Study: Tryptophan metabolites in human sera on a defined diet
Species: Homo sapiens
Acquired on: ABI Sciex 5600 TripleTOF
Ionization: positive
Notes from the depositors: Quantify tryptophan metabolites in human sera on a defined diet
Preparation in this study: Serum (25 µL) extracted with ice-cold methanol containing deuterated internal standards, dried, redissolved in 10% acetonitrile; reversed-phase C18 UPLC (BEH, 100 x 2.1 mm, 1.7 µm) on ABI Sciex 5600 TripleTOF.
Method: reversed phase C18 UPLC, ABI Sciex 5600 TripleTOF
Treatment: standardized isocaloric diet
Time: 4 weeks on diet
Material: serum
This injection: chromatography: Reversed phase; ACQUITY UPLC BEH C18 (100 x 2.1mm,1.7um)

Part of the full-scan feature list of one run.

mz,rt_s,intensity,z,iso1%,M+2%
81.943,536,9.1e1,-,-,-
100.940,536,8.3e1,-,-,-
261.176,536,7.3e1,-,-,-
138.000,536,6.1e1,-,-,-
220.134,538,3.5e2,-,-,-
419.310,538,2.7e2,-,-,-
190.952,538,2.5e2,-,-,-
100.965,538,2.5e2,-,-,-
297.200,538,2.0e2,-,-,-
181.104,538,1.3e2,-,-,-
141.003,538,1.2e2,-,-,-
138.991,538,1.1e2,-,-,-
336.167,538,1.1e2,-,-,-
234.006,538,1.0e2,-,-,-
70.996,538,9.5e1,-,-,-
323.182,538,9.0e1,-,-,-
132.015,538,8.8e1,-,-,-
178.140,538,8.6e1,-,-,-
90.953,538,5.6e1,-,-,-
113.044,538,5.3e1,-,-,-
218.952,538,4.9e1,-,-,-
83.055,538,3.9e1,-,-,-
98.969,541,5.7e2,-,-,-
122.107,541,5.7e2,-,-,-
113.973,541,3.2e2,-,-,-
358.298,541,3.2e2,-,-,-
173.095,541,3.1e2,-,-,-
84.966,541,2.9e2,-,-,-
97.973,541,2.8e2,-,-,-
108.089,541,2.6e2,-,-,-
140.081,541,2.3e2,-,-,-
199.116,541,2.2e2,-,-,-
339.219,541,1.6e2,-,-,-
267.148,541,1.5e2,-,-,-
175.992,541,1.4e2,-,-,-
171.014,541,1.4e2,-,-,-
209.102,541,1.3e2,-,-,-
97.961,541,1.3e2,-,-,-
191.124,541,1.3e2,-,-,-
188.074,541,1.3e2,-,-,-
135.055,541,1.2e2,-,-,-
171.098,541,1.1e2,-,-,-
140.105,541,1.1e2,-,-,-
86.067,541,1.1e2,-,-,-
115.950,541,1.1e2,-,-,-
151.088,541,1.1e2,-,-,-
227.157,541,1.0e2,-,-,-
130.097,541,9.5e1,-,-,-
252.128,541,8.5e1,-,-,-
207.159,541,8.4e1,-,-,-
158.168,541,8.4e1,-,-,-
108.970,541,7.8e1,-,-,-
165.143,543,3.2e2,-,-,-
240.182,543,3.0e2,-,-,-
157.138,543,1.9e2,-,-,-
147.130,543,1.6e2,-,-,-
84.050,543,1.1e2,-,-,-
310.273,543,9.5e1,-,-,-
140.000,543,7.3e1,-,-,-
111.975,543,5.6e1,-,-,-
79.004,543,4.9e1,-,-,-
102.962,543,4.2e1,-,-,-
81.076,545,1.2e2,-,-,-
137.145,545,7.1e1,-,-,-
211.129,545,5.3e1,-,-,-
237.174,547,2.3e2,-,-,-
161.111,547,8.5e1,-,-,-
123.109,547,6.1e1,-,-,-
169.140,547,6.1e1,-,-,-
265.170,550,2.4e2,-,-,-
94.072,550,1.9e2,-,-,-
221.177,550,1.3e2,-,-,-
109.074,550,1.1e2,-,-,-
79.059,550,5.1e1,-,-,-
225.981,554,1.3e2,-,-,-
233.140,557,2.8e2,-,-,-
281.167,557,1.9e2,-,-,-
137.073,557,1.3e2,-,-,-
115.100,557,5.6e1,-,-,-
68.998,557,5.5e1,-,-,-
330.302,559,4.8e2,-,-,-
325.199,559,3.8e2,-,-,-
213.132,559,3.7e2,-,-,-
463.341,559,3.7e2,-,-,-
279.124,559,3.0e2,-,-,-
169.104,559,2.6e2,-,-,-
153.105,559,2.6e2,-,-,-
285.203,559,2.6e2,-,-,-
251.154,559,2.2e2,-,-,-
153.069,559,2.2e2,-,-,-
323.181,559,2.2e2,-,-,-
156.981,559,2.1e2,-,-,-
177.146,559,2.0e2,-,-,-
123.092,559,1.8e2,-,-,-
269.165,559,1.6e2,-,-,-
227.151,559,1.5e2,-,-,-
144.114,559,1.4e2,-,-,-
182.979,559,1.4e2,-,-,-
241.131,559,1.2e2,-,-,-
133.942,559,1.2e2,-,-,-
